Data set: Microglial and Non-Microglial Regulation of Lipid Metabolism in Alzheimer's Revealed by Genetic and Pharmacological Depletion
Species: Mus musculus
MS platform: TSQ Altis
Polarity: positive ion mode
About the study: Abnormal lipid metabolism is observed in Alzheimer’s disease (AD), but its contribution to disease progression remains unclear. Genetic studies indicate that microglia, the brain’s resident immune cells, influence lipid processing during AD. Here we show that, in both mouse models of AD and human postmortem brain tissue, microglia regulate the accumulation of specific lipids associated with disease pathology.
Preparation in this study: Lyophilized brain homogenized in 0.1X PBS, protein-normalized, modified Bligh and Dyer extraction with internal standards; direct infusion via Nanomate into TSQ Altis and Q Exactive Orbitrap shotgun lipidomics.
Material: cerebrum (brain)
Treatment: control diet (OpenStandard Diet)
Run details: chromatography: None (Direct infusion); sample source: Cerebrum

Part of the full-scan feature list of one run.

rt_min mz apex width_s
5.64 713.0 2.0e5 6
5.64 930.1 1.8e5 18
5.64 943.2 1.6e5 23
5.65 984.0 2.1e5 42
5.65 910.8 2.0e5 16
5.66 667.2 1.9e5 12
5.66 627.2 1.9e5 29
5.66 926.1 1.8e5 7
5.66 621.9 1.8e5 7
5.66 660.1 1.2e5 9
5.66 685.9 1.1e5 10
5.69 634.6 1.8e5 7
5.69 619.3 1.8e5 6
5.69 665.6 1.5e5 17
5.70 949.1 2.0e5 42
5.70 633.8 1.9e5 11
5.70 954.9 1.8e5 5
5.70 637.5 1.7e5 30
5.72 967.9 2.0e5 34
5.72 602.0 1.7e5 22
5.73 984.9 1.9e5 13
5.73 978.4 1.9e5 15
5.73 905.9 1.8e5 22
5.73 733.8 1.8e5 10
5.73 875.2 1.6e5 7
5.73 671.4 1.6e5 21
5.73 918.0 1.4e5 5
5.73 600.7 1.0e5 6
5.74 649.2 1.6e5 15
5.74 656.4 1.5e5 21
5.76 863.2 1.9e5 6
5.76 678.7 1.8e5 33
5.77 648.4 2.1e5 12
5.77 917.4 2.0e5 10
5.77 996.5 1.9e5 28
5.77 605.6 1.5e5 5
5.78 720.1 2.1e5 10
5.78 981.2 2.0e5 18
5.78 657.1 1.7e5 26
5.78 618.3 1.7e5 6
5.78 641.6 1.5e5 42
5.80 961.9 1.9e5 12
5.80 662.1 1.6e5 17
5.80 664.6 1.6e5 23
5.80 617.3 1.5e5 28
5.81 983.1 2.0e5 17
5.81 937.2 1.8e5 5
5.81 965.0 1.7e5 18
5.81 919.1 1.7e5 5
5.81 686.3 1.7e5 25
5.81 613.9 1.7e5 16
5.81 608.9 1.5e5 13
5.81 640.2 1.2e5 8
5.82 986.4 2.2e5 19
5.82 927.8 2.0e5 14
5.82 923.4 2.0e5 8
5.82 635.5 1.1e5 8
5.84 976.0 2.1e5 14
5.84 858.0 2.0e5 6
5.84 912.1 2.0e5 11
5.84 989.4 1.9e5 30
5.84 971.7 1.9e5 15
5.84 946.3 1.9e5 20
5.84 881.1 1.8e5 7
5.84 951.8 1.8e5 6
5.84 645.1 1.6e5 6
5.84 647.0 1.5e5 8
5.85 960.7 2.1e5 42
5.85 961.3 1.6e5 9
5.86 933.5 2.1e5 28
5.86 982.7 2.0e5 3
5.86 905.1 1.9e5 8
5.86 935.4 1.8e5 10
5.86 706.3 1.7e5 10
5.86 954.9 1.7e5 6
5.86 614.8 1.6e5 8
5.88 959.0 2.1e5 47
5.88 963.5 2.0e5 5
5.88 922.0 2.0e5 14
5.88 972.2 2.0e5 14
5.88 992.0 2.0e5 11
5.88 685.1 1.2e5 5
5.89 891.9 1.8e5 8
5.89 648.9 1.4e5 5
5.89 634.7 1.2e5 10
5.91 919.1 1.8e5 9
5.91 659.0 1.7e5 24
5.92 996.0 2.1e5 12
5.92 981.7 2.0e5 57
5.92 870.1 2.0e5 10
5.93 874.1 2.1e5 27
5.93 993.7 1.9e5 14
5.93 938.1 1.6e5 6
5.93 626.5 1.3e5 12
5.93 615.9 1.3e5 12
5.93 702.1 1.3e5 5
5.95 894.3 2.0e5 18
5.96 917.6 2.2e5 37
5.96 714.7 2.1e5 15
5.96 887.2 2.1e5 10
5.96 951.4 2.0e5 22
5.96 982.4 1.8e5 26
5.96 632.2 1.7e5 10
5.96 644.6 1.5e5 22
5.96 620.0 1.4e5 10
5.97 937.6 2.0e5 14
5.97 986.0 2.0e5 14
5.97 926.1 2.0e5 39
5.97 663.9 1.5e5 22
5.97 656.7 1.5e5 26
5.97 625.1 1.4e5 26
5.99 616.5 1.8e5 30
6.00 615.4 2.0e5 24
6.00 633.0 1.9e5 22
6.00 998.0 1.8e5 34
6.00 662.6 1.6e5 30
6.00 638.5 1.6e5 12
6.00 618.5 1.5e5 25
6.01 678.3 1.8e5 19
6.01 613.4 1.8e5 51
6.01 606.6 1.6e5 13
6.01 929.1 1.5e5 5
6.01 605.0 1.4e5 6
6.03 957.7 2.0e5 41
6.03 668.1 2.0e5 14
6.03 660.8 1.5e5 9
6.03 603.2 1.5e5 10
6.03 666.6 1.5e5 35
6.03 635.9 1.4e5 40
6.03 639.8 1.4e5 7
6.04 617.7 1.7e5 11
6.05 964.1 2.1e5 26
6.05 917.2 2.0e5 6
6.05 634.5 1.7e5 22
6.05 685.5 1.6e5 22
6.05 628.4 1.5e5 14
6.07 940.1 2.1e5 9
6.07 641.2 1.7e5 30
6.07 663.4 1.5e5 4
6.07 644.2 1.4e5 9
6.08 989.8 2.1e5 34
6.08 946.9 2.0e5 24
6.08 636.4 1.6e5 16
6.08 643.7 1.5e5 57
6.09 997.4 2.1e5 39
6.09 996.8 2.0e5 6
6.09 608.6 1.5e5 18
6.09 607.0 1.4e5 22
6.11 655.4 2.1e5 26
6.11 951.6 2.1e5 15
6.11 955.7 2.1e5 17
6.11 946.1 2.0e5 14
6.11 619.4 2.0e5 14
6.11 610.3 1.2e5 30
6.12 720.7 2.1e5 10
6.12 672.2 1.7e5 4
6.12 634.0 1.4e5 10
6.13 942.2 2.0e5 17
6.13 932.0 1.8e5 9
6.13 663.1 1.6e5 10
6.15 907.7 2.1e5 30
6.15 989.1 2.0e5 7
6.15 890.1 1.6e5 6
6.15 643.2 1.5e5 6
6.15 626.0 1.3e5 14
6.15 640.9 1.2e5 6
6.16 637.0 1.8e5 25
6.16 929.1 1.8e5 10
6.16 678.8 1.6e5 18
6.16 916.3 1.3e5 7
6.17 975.7 1.8e5 20
6.17 655.9 1.4e5 12
6.19 960.9 1.9e5 17
6.19 656.2 1.7e5 16
6.19 661.2 1.5e5 7
6.20 956.0 1.9e5 10
6.20 671.2 1.4e5 10
6.20 907.1 1.3e5 6
6.21 971.0 2.2e5 6
6.21 975.4 1.9e5 16
6.21 650.9 1.4e5 20
6.23 968.8 2.0e5 7
6.23 920.4 1.8e5 9
6.24 977.2 1.5e5 14
6.24 617.7 1.5e5 35
6.24 647.0 1.5e5 6
6.24 706.6 1.5e5 8
6.25 936.1 1.9e5 18
6.25 973.3 1.8e5 13
6.25 979.7 1.8e5 3
6.25 874.1 1.7e5 3
6.25 657.8 1.7e5 22
6.25 630.0 1.4e5 6
6.25 600.9 1.3e5 6
6.25 629.0 1.3e5 8
6.25 636.3 1.1e5 8
6.27 882.2 2.1e5 10
6.27 607.5 1.3e5 45
6.28 995.5 2.0e5 22
6.28 983.7 1.9e5 15
